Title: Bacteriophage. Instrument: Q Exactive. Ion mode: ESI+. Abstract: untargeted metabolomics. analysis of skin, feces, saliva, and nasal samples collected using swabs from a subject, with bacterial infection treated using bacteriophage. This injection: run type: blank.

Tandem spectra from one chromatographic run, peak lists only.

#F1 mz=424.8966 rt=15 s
90.977	999
113.887	64
114.150	71
220.935	543
227.044	66
229.823	62
288.923	419
387.702	66
404.307	65

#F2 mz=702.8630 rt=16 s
90.977	471
158.964	435
226.952	999
294.939	56
362.927	145

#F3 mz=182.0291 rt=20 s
116.966	122
130.982	200
144.998	116
156.998	83
159.013	999

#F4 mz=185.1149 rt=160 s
84.960	778
102.970	177
125.060	110
140.965	73
143.997	129
153.054	220
162.008	231
185.115	999

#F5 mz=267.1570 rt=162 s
64.953	49
97.062	56
197.012	398
215.024	148
220.907	137
267.157	999

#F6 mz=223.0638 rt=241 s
73.047	55
84.960	18
91.057	109
176.980	127
179.086	17
181.101	74
192.978	25
194.991	37
199.997	164
205.101	19
207.031	115
209.011	92
223.064	999

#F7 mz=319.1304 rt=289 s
60.045	54
69.965	75
82.046	69
136.110	73
189.231	71
303.795	100
319.131	999

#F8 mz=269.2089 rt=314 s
66.046	57
75.993	53
269.209	999

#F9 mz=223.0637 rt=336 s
50.940	125
153.818	138
155.975	195
179.076	160
223.064	999

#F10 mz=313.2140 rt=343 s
84.960	105
96.025	79
192.911	130
194.830	74
204.086	73
248.901	302
266.912	207
313.213	999

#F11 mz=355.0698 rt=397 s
61.011	71
62.990	49
71.086	128
73.047	291
75.026	80
77.006	46
79.021	165
91.057	999
93.037	233
95.016	404
96.016	47
96.995	52
97.102	41
103.076	44
107.052	94
117.073	189
131.089	204
135.083	44
147.084	48
268.978	120
285.010	491
303.020	93
308.898	51
313.290	82
331.304	87
355.070	454

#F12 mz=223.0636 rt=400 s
51.553	298
53.741	309
68.374	376
77.625	422
80.699	295
83.196	357
85.498	336
113.859	327
124.427	356
175.157	391
180.760	374
223.064	999

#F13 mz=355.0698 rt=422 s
61.011	89
71.086	54
73.047	268
75.026	66
77.006	44
79.021	147
91.057	999
93.037	194
95.016	240
114.074	63
117.073	146
131.089	106
268.980	117
285.010	514
303.021	93
313.292	54
331.302	74
355.071	422

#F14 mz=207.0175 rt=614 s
115.964	999
116.972	57
133.975	401
156.991	63
165.991	77
184.002	148
